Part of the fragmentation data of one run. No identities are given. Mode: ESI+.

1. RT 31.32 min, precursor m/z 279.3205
- {149.080, 25.00}
- {167.211, 2.96}
- {173.055, 4.38}
- {179.211, 4.97}
- {201.138, 20.18}
- {204.090, 10.31}
- {205.116, 24.69}
- {219.144, 100.00}
- {220.930, 3.30}
- {223.148, 3.09}

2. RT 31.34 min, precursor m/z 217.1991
- {150.054, 28.81}
- {175.052, 12.98}
- {175.898, 17.81}
- {193.054, 100.00}

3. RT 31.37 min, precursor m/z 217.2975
- {81.209, 9.83}
- {143.179, 100.00}
- {176.053, 31.64}

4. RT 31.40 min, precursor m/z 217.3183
- {81.021, 19.47}
- {176.086, 100.00}
- {177.116, 56.05}
- {186.117, 41.06}

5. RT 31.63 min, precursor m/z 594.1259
- {533.390, 100.00}
- {565.449, 4.83}

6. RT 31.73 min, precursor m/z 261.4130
- {145.147, 4.82}
- {160.116, 6.72}
- {173.147, 4.64}
- {179.180, 34.35}
- {193.018, 2.17}
- {197.148, 32.25}
- {203.116, 6.82}
- {215.229, 71.44}
- {230.992, 18.38}
- {243.229, 100.00}

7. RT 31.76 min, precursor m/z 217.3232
- {157.211, 100.00}
- {176.085, 40.06}
- {177.048, 9.61}

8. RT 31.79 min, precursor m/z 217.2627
- {81.117, 100.00}
- {152.116, 31.64}
- {161.116, 45.70}
- {174.135, 4.17}

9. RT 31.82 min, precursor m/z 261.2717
- {132.145, 28.25}
- {163.116, 15.45}
- {173.177, 4.23}
- {186.992, 14.06}
- {199.210, 13.02}
- {201.235, 21.64}
- {219.221, 21.45}
- {233.242, 48.17}
- {243.187, 100.00}

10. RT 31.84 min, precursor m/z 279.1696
- {149.154, 86.38}
- {159.180, 6.85}
- {201.140, 26.27}
- {203.256, 5.96}
- {205.204, 24.54}
- {206.148, 8.98}
- {219.144, 100.00}
- {219.259, 18.53}
- {234.085, 8.29}
- {261.179, 12.71}

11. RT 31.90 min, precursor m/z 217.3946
- {143.115, 100.00}
- {177.080, 34.81}

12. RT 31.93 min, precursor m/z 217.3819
- {157.241, 100.00}

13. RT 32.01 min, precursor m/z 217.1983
- {135.117, 82.08}
- {193.242, 100.00}
- {193.711, 42.60}

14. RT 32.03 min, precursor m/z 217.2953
- {157.117, 100.00}
- {177.055, 56.84}
- {198.149, 65.38}
- {199.230, 7.92}

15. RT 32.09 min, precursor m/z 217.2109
- {142.992, 67.97}
- {175.064, 100.00}
- {176.055, 64.99}
- {199.304, 62.26}

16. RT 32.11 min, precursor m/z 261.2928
- {107.304, 20.78}
- {219.929, 33.35}
- {225.180, 16.27}
- {243.163, 100.00}

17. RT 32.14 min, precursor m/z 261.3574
- {189.055, 33.23}
- {197.147, 18.47}
- {199.148, 35.40}
- {202.897, 13.60}
- {209.085, 40.77}
- {215.211, 84.52}
- {216.242, 34.74}
- {225.023, 32.76}
- {242.867, 7.99}
- {243.244, 100.00}

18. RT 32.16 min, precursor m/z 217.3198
- {143.211, 100.00}
- {159.240, 19.40}
- {195.148, 40.19}

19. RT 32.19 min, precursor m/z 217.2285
- {135.115, 36.65}
- {149.023, 65.92}
- {172.080, 6.67}
- {201.210, 100.00}

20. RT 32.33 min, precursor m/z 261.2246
- {149.179, 16.11}
- {171.988, 5.23}
- {194.086, 28.66}
- {197.211, 45.90}
- {199.179, 12.30}
- {215.165, 100.00}
- {219.145, 4.74}
- {243.122, 99.12}

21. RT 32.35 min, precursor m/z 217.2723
- {156.178, 88.96}
- {159.023, 100.00}
- {175.117, 68.85}

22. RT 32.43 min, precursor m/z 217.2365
- {81.116, 57.32}
- {133.992, 28.88}
- {135.054, 40.84}
- {145.117, 18.29}
- {175.147, 100.00}
- {193.992, 21.70}
- {195.792, 41.24}

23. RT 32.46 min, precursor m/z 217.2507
- {162.179, 57.37}
- {174.992, 23.41}
- {176.015, 73.68}
- {199.148, 100.00}

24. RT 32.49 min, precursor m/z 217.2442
- {148.992, 56.59}
- {175.023, 77.00}
- {192.961, 100.00}
- {198.180, 28.05}
- {199.086, 34.96}

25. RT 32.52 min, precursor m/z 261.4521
- {151.148, 20.73}
- {183.021, 4.08}
- {200.040, 31.91}
- {215.086, 60.30}
- {243.201, 100.00}

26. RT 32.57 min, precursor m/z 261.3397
- {176.049, 7.16}
- {201.147, 18.03}
- {205.117, 29.59}
- {215.135, 100.00}
- {225.114, 6.12}
- {237.993, 28.88}
- {243.089, 67.97}
- {243.292, 26.39}

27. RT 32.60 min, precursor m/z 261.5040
- {173.178, 10.41}
- {194.084, 4.47}
- {199.244, 21.03}
- {203.023, 25.07}
- {219.180, 15.21}
- {225.130, 36.91}
- {243.157, 100.00}

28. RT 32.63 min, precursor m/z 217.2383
- {116.117, 42.97}
- {159.086, 45.85}
- {175.093, 100.00}
- {188.174, 7.55}
- {199.117, 73.10}
- {199.989, 13.73}

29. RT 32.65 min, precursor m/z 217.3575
- {81.278, 94.09}
- {91.205, 22.78}
- {149.086, 100.00}
- {177.010, 5.37}
- {201.112, 8.14}

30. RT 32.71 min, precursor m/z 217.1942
- {171.117, 11.96}
- {174.986, 100.00}
- {193.242, 7.82}
- {194.211, 23.62}

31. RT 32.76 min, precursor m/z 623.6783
- {623.408, 100.00}
- {623.603, 13.35}

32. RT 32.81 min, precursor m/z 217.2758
- {91.117, 69.78}
- {176.961, 100.00}
- {190.084, 21.26}

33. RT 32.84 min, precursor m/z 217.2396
- {173.179, 99.71}
- {175.094, 54.35}
- {176.023, 100.00}

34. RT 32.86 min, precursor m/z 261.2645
- {155.179, 16.24}
- {160.961, 28.78}
- {165.179, 7.93}
- {197.179, 33.54}
- {215.211, 15.44}
- {219.211, 15.28}
- {237.898, 18.73}
- {243.233, 100.00}

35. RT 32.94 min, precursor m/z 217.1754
- {134.107, 35.79}
- {172.085, 10.60}
- {175.001, 100.00}
- {176.023, 24.90}
- {196.211, 29.71}

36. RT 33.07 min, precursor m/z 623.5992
- {623.399, 100.00}
- {623.555, 10.50}
- {623.857, 1.34}

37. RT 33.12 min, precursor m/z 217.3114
- {172.023, 65.97}
- {177.030, 100.00}
- {199.210, 88.82}

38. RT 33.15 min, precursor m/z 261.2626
- {194.023, 64.65}
- {201.179, 84.57}
- {215.206, 57.18}
- {243.210, 100.00}

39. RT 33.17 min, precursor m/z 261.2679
- {169.085, 43.80}
- {184.024, 48.02}
- {201.948, 2.11}
- {215.211, 54.30}
- {242.991, 30.62}
- {243.275, 100.00}
- {252.148, 16.54}

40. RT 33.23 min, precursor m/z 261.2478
- {95.272, 16.00}
- {112.207, 62.89}
- {215.117, 77.10}
- {217.335, 33.13}
- {218.116, 37.16}
- {219.742, 100.00}
- {243.179, 31.91}

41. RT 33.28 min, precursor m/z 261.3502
- {83.104, 2.08}
- {133.049, 3.50}
- {161.022, 17.80}
- {165.116, 16.37}
- {215.196, 100.00}
- {217.179, 39.38}

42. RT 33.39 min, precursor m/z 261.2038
- {125.024, 4.60}
- {201.085, 12.76}
- {204.117, 21.63}
- {215.153, 100.00}
- {217.147, 2.30}
- {219.898, 17.24}
- {243.117, 82.08}
- {243.959, 5.61}

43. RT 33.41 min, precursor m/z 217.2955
- {174.990, 100.00}

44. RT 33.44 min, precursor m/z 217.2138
- {81.135, 5.13}
- {91.304, 51.42}
- {174.987, 100.00}
- {175.128, 14.40}
- {192.929, 30.25}

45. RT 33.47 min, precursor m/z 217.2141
- {170.993, 100.00}
- {174.985, 9.49}
- {177.054, 40.62}
- {214.023, 72.66}

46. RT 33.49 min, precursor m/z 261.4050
- {215.158, 64.55}
- {217.211, 37.55}
- {243.203, 100.00}

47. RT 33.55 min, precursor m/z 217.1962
- {80.992, 9.34}
- {174.306, 30.44}
- {175.079, 100.00}
- {199.114, 7.84}

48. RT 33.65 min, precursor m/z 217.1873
- {172.149, 30.96}
- {175.072, 100.00}
- {176.929, 76.17}

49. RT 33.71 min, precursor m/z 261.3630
- {151.177, 14.44}
- {161.166, 2.45}
- {171.214, 91.99}
- {191.085, 48.02}
- {197.211, 100.00}
- {199.085, 18.81}
- {203.086, 60.69}
- {243.069, 53.91}
- {243.867, 43.63}

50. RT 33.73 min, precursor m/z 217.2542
- {149.011, 55.71}
- {198.205, 100.00}

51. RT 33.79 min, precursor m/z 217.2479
- {159.023, 100.00}
- {173.148, 72.07}
- {175.084, 63.33}
- {175.992, 44.82}
- {186.173, 6.26}
- {189.210, 40.04}
- {199.242, 44.09}

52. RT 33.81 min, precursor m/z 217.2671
- {81.038, 100.00}
- {91.201, 14.83}
- {136.117, 51.56}

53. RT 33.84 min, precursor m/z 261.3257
- {215.155, 100.00}
- {238.020, 7.17}
- {242.992, 58.15}
- {243.219, 53.81}

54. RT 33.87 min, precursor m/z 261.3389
- {131.053, 32.89}
- {171.117, 95.61}
- {175.992, 100.00}
- {193.085, 71.78}
- {217.242, 23.69}
- {226.242, 52.15}

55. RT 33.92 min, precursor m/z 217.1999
- {91.080, 2.30}
- {149.021, 4.53}
- {174.926, 100.00}
- {175.055, 14.69}
- {188.114, 4.88}

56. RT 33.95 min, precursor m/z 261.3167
- {194.024, 38.18}
- {199.180, 81.64}
- {201.187, 100.00}
- {217.086, 37.30}
- {243.148, 95.90}

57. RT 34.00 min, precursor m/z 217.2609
- {81.205, 100.00}

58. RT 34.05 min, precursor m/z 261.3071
- {108.117, 56.59}
- {197.117, 100.00}
- {233.955, 10.83}

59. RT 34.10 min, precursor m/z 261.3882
- {205.148, 40.11}
- {215.206, 100.00}
- {217.273, 34.40}
- {243.003, 22.81}
- {243.271, 81.40}

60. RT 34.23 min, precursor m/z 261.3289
- {137.148, 79.64}
- {200.992, 100.00}
- {203.173, 4.87}
- {220.180, 90.23}

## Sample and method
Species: Chlosyne lacinia
Study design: Plant-insect interaction between Tithonia diversifolia and the butterfly Chlosyne lacinia was profiled by untargeted LC-MS/MS. Extracts of plant leaves and of insect feces, larvae, pupae, butterflies and eggs were compared to follow how plant metabolites are processed.
Preparation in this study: Freeze-dried samples extracted with MeOH:H2O 7:3 with hydrocortisone internal standard; C18 column, water/acetonitrile with 0.1% formic acid gradient; Bruker amaZon SL ion trap, positive mode.
Material: feces
Extract: methanol:water 7:3
Method: positive mode, ion trap
Dataset: C.lacinia e T. diversifolia
MassIVE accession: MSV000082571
